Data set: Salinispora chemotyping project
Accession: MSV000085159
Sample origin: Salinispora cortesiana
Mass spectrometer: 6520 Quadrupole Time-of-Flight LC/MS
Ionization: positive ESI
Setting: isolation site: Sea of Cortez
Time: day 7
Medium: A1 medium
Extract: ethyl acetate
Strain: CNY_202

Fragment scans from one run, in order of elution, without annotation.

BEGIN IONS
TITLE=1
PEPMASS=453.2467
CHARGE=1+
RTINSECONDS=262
216.129 100
216.213 5
216.228 4
306.327 11
390.828 4
445.871 16
END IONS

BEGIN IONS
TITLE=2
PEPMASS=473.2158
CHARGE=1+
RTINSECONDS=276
470.569 3
470.749 2
471.127 11
471.149 7
473.215 100
END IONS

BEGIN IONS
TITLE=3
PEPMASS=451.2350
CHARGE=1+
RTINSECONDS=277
131.049 13
144.109 11
149.019 38
164.065 4
231.105 10
247.961 5
249.112 22
250.113 6
258.786 4
291.120 100
291.201 4
292.684 9
293.199 5
391.226 9
409.217 21
432.143 3
451.239 19
END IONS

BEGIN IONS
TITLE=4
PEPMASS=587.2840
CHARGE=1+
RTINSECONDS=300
197.857 6
251.814 7
323.316 14
336.276 6
387.286 8
460.105 9
478.946 6
587.282 100
END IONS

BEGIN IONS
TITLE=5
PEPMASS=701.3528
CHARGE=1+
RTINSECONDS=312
154.887 4
248.770 5
270.023 5
391.310 7
452.390 6
466.883 4
527.267 28
560.470 5
698.421 13
701.346 100
END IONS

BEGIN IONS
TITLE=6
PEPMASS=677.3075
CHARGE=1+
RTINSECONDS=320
241.005 8
251.753 3
288.080 4
354.172 11
370.651 4
403.833 3
486.522 5
504.711 3
641.867 6
666.734 5
673.377 5
677.310 100
END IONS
